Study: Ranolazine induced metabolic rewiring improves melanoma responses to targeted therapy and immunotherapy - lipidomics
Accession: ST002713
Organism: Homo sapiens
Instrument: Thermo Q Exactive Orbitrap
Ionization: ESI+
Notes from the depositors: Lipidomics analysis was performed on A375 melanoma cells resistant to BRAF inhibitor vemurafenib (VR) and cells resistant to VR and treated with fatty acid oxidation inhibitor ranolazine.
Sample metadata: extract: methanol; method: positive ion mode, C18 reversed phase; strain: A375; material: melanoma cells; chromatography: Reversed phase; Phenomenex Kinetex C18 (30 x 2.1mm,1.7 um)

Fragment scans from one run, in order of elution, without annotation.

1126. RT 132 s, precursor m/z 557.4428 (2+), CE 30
[82.2959, 4]
[85.1016, 5]
[88.8530, 5]
[92.1036, 8]
[109.9531, 5]
[112.0287, 15]
[147.4140, 5]
[223.0485, 10]
[245.1586, 34]
[341.2364, 19]
[378.2893, 100]
[410.0201, 5]
[415.2723, 8]
[508.0551, 5]
[746.4872, 6]

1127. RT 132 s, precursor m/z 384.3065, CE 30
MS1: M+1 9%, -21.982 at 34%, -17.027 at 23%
[50.0311, 60]
[55.0322, 62]
[59.0612, 60]
[92.1009, 81]
[112.1032, 67]
[364.2833, 76]
[384.3057, 100]

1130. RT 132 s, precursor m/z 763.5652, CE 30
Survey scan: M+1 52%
[59.0614, 52]
[92.1041, 100]
[119.1418, 45]
[210.9742, 52]
[216.0964, 51]
[216.9255, 45]
[220.2382, 47]
[345.2262, 49]
[449.9952, 53]
[552.6514, 50]

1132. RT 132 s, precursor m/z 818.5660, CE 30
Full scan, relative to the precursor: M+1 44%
[65.9110, 16]
[118.9966, 21]
[133.8456, 20]
[239.1487, 20]
[323.2264, 42]
[338.7913, 19]
[341.2360, 100]
[359.2533, 33]
[460.2568, 61]
[523.8721, 23]
[536.6763, 22]

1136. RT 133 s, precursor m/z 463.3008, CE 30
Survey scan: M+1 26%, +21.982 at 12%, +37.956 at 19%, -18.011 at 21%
[59.0614, 100]
[104.9930, 69]
[197.8326, 18]
[381.2957, 19]

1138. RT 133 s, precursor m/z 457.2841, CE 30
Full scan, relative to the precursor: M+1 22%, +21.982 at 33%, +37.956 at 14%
[59.0613, 100]
[92.1038, 34]
[120.9588, 21]
[170.8960, 16]
[280.7539, 17]
[323.2213, 15]
[341.2382, 36]
[437.5059, 16]

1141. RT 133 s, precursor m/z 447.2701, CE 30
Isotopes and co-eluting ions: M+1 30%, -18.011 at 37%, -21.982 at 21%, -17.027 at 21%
[58.0064, 10]
[59.0614, 100]
[78.4037, 10]
[80.1215, 10]
[85.1767, 10]
[92.1038, 27]
[105.6265, 12]
[105.8215, 11]
[162.4849, 11]
[219.6567, 11]

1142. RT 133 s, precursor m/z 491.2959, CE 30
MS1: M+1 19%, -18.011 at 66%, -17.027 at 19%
[57.0468, 6]
[59.0613, 100]
[69.8813, 7]
[112.0434, 8]

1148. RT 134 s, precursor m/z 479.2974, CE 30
[53.5672, 11]
[59.0614, 100]
[61.7788, 9]
[67.3436, 9]
[81.1892, 10]
[91.8301, 12]
[92.1038, 14]
[102.1938, 10]
[108.4087, 11]
[112.3579, 10]
[141.0009, 11]

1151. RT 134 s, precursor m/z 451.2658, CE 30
[50.7451, 11]
[54.6063, 10]
[59.0614, 100]
[65.2021, 13]
[78.5751, 13]
[78.5931, 14]
[113.8201, 13]
[202.5769, 13]
[210.3346, 15]

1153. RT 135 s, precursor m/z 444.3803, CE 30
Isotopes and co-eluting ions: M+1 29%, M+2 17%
[55.4749, 13]
[58.3752, 11]
[59.0613, 100]
[61.4724, 13]
[76.2310, 14]
[88.1126, 18]
[92.0999, 14]
[107.7735, 15]
[108.4317, 15]

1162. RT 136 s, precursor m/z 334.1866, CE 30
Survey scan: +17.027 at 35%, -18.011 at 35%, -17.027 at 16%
[82.9634, 41]
[92.1018, 100]
[120.9492, 41]
[159.9393, 47]
[192.9448, 42]
[211.7517, 50]
[248.8765, 48]
[273.8317, 46]
[310.9728, 48]

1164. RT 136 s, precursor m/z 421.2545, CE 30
[59.0614, 100]
[92.1033, 16]
[176.9561, 13]
[308.9239, 12]

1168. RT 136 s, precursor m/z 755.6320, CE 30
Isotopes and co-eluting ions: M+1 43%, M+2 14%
[59.0613, 100]
[92.1041, 23]
[173.8113, 8]
[324.7414, 9]

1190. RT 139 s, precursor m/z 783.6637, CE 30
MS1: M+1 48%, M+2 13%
[59.0614, 100]
[92.1035, 3]
[393.2971, 2]

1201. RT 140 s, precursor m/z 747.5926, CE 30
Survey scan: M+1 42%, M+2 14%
[59.0612, 5]
[67.0057, 4]
[83.0660, 6]
[207.0664, 5]
[268.7587, 5]
[747.5936, 100]

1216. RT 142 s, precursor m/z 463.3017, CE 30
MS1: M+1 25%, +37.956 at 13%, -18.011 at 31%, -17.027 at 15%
[57.0575, 13]
[59.0613, 100]
[92.1010, 33]
[104.9929, 39]
[273.2567, 15]
[282.8803, 17]
[356.8023, 15]
[358.2234, 17]

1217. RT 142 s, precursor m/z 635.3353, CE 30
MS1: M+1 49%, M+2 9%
[52.9867, 25]
[59.0613, 100]
[92.1020, 86]
[106.8837, 27]
[114.9909, 33]
[257.8174, 28]
[303.7362, 27]
[312.0333, 31]
[314.2151, 29]
[430.9485, 31]
[447.2538, 30]
[635.3276, 59]

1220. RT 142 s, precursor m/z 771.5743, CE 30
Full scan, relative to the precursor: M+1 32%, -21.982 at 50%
[70.0018, 57]
[71.6694, 51]
[74.3029, 44]
[83.4573, 64]
[88.8436, 55]
[89.1699, 59]
[155.5374, 71]
[196.6482, 59]
[282.9401, 67]
[413.2685, 100]

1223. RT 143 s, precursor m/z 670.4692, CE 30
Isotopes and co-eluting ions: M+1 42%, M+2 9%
[50.9149, 5]
[60.0787, 6]
[74.0973, 100]
[92.1053, 8]
[292.2088, 7]
[325.2055, 7]
[404.2389, 7]
[561.6441, 9]

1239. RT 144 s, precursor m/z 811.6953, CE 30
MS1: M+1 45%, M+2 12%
[59.0614, 100]
[67.0443, 12]
[92.1046, 19]
[121.1476, 13]
[223.9287, 14]
[223.9506, 15]
[242.7452, 14]
[366.9119, 16]

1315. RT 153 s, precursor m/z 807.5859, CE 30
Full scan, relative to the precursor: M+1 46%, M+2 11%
[56.9804, 5]
[59.0613, 100]
[92.1029, 20]
[184.0734, 14]
[262.9794, 6]
[281.9630, 5]
[283.9294, 6]

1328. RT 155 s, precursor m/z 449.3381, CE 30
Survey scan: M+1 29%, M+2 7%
[50.9563, 4]
[55.2025, 4]
[59.0613, 100]
[152.7151, 5]
[211.3856, 5]
[365.5715, 7]

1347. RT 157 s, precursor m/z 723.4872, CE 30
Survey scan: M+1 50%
[59.0613, 100]
[92.1045, 11]
[114.1247, 6]
[164.8744, 6]
[184.0733, 18]
[205.8027, 6]
[245.9123, 7]
[321.7173, 7]

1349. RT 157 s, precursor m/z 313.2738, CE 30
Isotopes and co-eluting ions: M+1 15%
[57.0343, 24]
[57.0708, 66]
[71.0864, 67]
[85.1019, 44]
[91.0550, 27]
[92.0993, 37]
[92.1053, 49]
[95.0860, 54]
[109.1012, 32]
[117.0385, 22]
[138.9400, 22]
[203.8192, 25]
[238.1224, 25]
[313.2725, 100]

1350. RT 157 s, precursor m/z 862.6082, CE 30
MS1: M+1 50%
[86.0972, 7]
[92.1011, 19]
[184.0735, 100]
[264.2679, 13]
[313.9704, 7]
[353.9550, 6]
[398.1273, 6]
[398.1808, 5]

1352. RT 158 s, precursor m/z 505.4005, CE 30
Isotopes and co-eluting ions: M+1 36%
[58.9115, 6]
[59.0614, 100]
[66.9609, 6]
[340.9378, 6]

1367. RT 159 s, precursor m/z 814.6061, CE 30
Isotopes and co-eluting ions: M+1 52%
[86.0972, 5]
[92.1030, 3]
[125.0001, 3]
[184.0735, 100]
[629.5515, 5]

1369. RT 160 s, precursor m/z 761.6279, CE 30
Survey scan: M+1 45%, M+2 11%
[86.0972, 4]
[92.1030, 8]
[125.0003, 3]
[184.0735, 100]
[460.4095, 2]
[552.2426, 2]
[698.5519, 2]
[721.1315, 2]

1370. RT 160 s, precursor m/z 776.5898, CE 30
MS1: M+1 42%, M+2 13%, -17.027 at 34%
[57.0707, 2]
[83.0864, 2]
[86.0972, 7]
[92.1001, 3]
[92.1060, 3]
[95.0861, 2]
[125.0002, 2]
[184.0736, 100]
[591.5338, 9]
[627.4491, 2]
